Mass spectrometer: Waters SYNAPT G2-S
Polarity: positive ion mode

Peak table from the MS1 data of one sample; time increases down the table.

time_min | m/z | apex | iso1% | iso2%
9.81 | 214.143 | 1.6e2 | - | -
9.81 | 167.982 | 1.6e2 | - | -
9.81 | 230.139 | 1.3e2 | - | -
9.81 | 293.108 | 1.1e2 | - | -
9.84 | 126.952 | 1.9e2 | - | -
9.84 | 135.037 | 1.5e2 | - | -
9.84 | 327.197 | 9.6e1 | - | -
9.87 | 97.984 | 1.5e2 | - | -
9.87 | 127.972 | 1.4e2 | - | -
9.87 | 269.209 | 1.2e2 | - | -
9.87 | 297.147 | 9.1e1 | - | -
9.88 | 251.160 | 2.5e2 | - | -
9.88 | 338.344 | 1.9e2 | - | -
9.88 | 140.062 | 1.9e2 | - | -
9.88 | 429.247 | 1.7e2 | - | -
9.92 | 124.950 | 3.3e2 | - | -
9.92 | 343.175 | 3.2e2 | - | -
9.92 | 231.170 | 3.2e2 | - | -
9.92 | 299.111 | 2.0e2 | - | -
9.92 | 431.309 | 1.1e2 | - | -
9.93 | 281.170 | 2.4e2 | - | -
9.93 | 207.169 | 2.3e2 | - | -
9.93 | 97.954 | 1.8e2 | - | -
9.93 | 157.093 | 1.3e2 | - | -
9.93 | 116.964 | 8.7e1 | - | -
9.94 | 102.084 | 3.2e2 | - | -
9.94 | 351.258 | 2.6e2 | - | -
9.94 | 189.158 | 2.5e2 | - | -
9.94 | 267.193 | 2.4e2 | - | -
9.94 | 441.305 | 1.6e2 | - | -
9.94 | 338.256 | 1.4e2 | - | -
9.96 | 209.110 | 3.4e2 | - | -
9.96 | 315.175 | 3.1e2 | - | -
9.96 | 657.323 | 3.1e2 | - | -
9.96 | 99.961 | 3.1e2 | - | -
9.96 | 223.162 | 1.8e2 | - | -
9.96 | 137.089 | 1.5e2 | - | -
9.96 | 142.984 | 1.5e2 | - | -
9.96 | 215.884 | 1.4e2 | - | -
9.96 | 138.974 | 1.0e2 | - | -
9.97 | 194.112 | 3.3e2 | - | -
9.97 | 200.137 | 3.3e2 | - | -
9.97 | 105.027 | 2.8e2 | - | -
9.97 | 257.131 | 2.6e2 | - | -
9.97 | 92.959 | 1.6e2 | - | -
9.97 | 118.079 | 1.5e2 | - | -
9.97 | 337.255 | 1.5e2 | - | -
9.97 | 107.078 | 1.2e2 | - | -
9.97 | 321.168 | 8.5e1 | - | -
9.98 | 195.130 | 3.4e2 | - | -
9.98 | 673.302 | 2.8e2 | - | -
9.98 | 277.139 | 2.8e2 | - | -
9.98 | 156.883 | 1.8e2 | - | -
9.98 | 172.162 | 1.7e2 | - | -
9.98 | 116.968 | 1.7e2 | - | -
9.98 | 149.126 | 1.4e2 | - | -
9.98 | 153.085 | 1.4e2 | - | -
9.99 | 213.142 | 4.0e2 | - | -
9.99 | 315.214 | 3.4e2 | - | -
9.99 | 173.126 | 2.0e2 | - | -
9.99 | 312.323 | 1.6e2 | - | -
9.99 | 234.217 | 1.1e2 | - | -
9.99 | 179.058 | 7.8e1 | - | -
10.00 | 366.209 | 4.1e2 | - | -
10.00 | 101.956 | 1.9e2 | - | -
10.00 | 271.260 | 1.8e2 | - | -
10.00 | 172.971 | 1.8e2 | - | -
10.00 | 230.886 | 1.8e2 | - | -
10.00 | 305.206 | 1.4e2 | - | -
10.00 | 291.194 | 1.1e2 | - | -
10.01 | 184.879 | 4.1e2 | - | -
10.01 | 125.979 | 3.3e2 | - | -
10.01 | 273.161 | 2.7e2 | - | -
10.01 | 119.078 | 2.3e2 | - | -
10.01 | 190.929 | 1.8e2 | - | -
10.01 | 196.883 | 1.5e2 | - | -
10.01 | 201.881 | 1.3e2 | - | -
10.01 | 351.261 | 1.3e2 | - | -
10.01 | 368.272 | 1.1e2 | - | -
10.02 | 144.975 | 4.3e2 | - | -
10.02 | 345.205 | 3.5e2 | - | -
10.02 | 219.091 | 2.8e2 | - | -
10.02 | 309.208 | 2.1e2 | - | -
10.02 | 361.181 | 2.1e2 | - | -
10.02 | 339.159 | 1.7e2 | - | -
10.02 | 219.132 | 1.7e2 | - | -
10.02 | 181.118 | 1.7e2 | - | -
10.03 | 177.121 | 2.9e2 | - | -
10.03 | 307.129 | 2.9e2 | - | -
10.03 | 263.158 | 2.2e2 | - | -
10.03 | 192.942 | 2.2e2 | - | -
10.03 | 341.196 | 1.8e2 | - | -
10.03 | 207.131 | 1.5e2 | - | -
10.03 | 441.307 | 1.5e2 | - | -
10.05 | 209.149 | 3.4e2 | - | -
10.05 | 197.124 | 2.6e2 | - | -
10.05 | 90.500 | 2.3e2 | - | -
10.05 | 180.076 | 2.3e2 | - | -
10.05 | 331.208 | 2.2e2 | - | -
10.05 | 287.159 | 2.2e2 | - | -
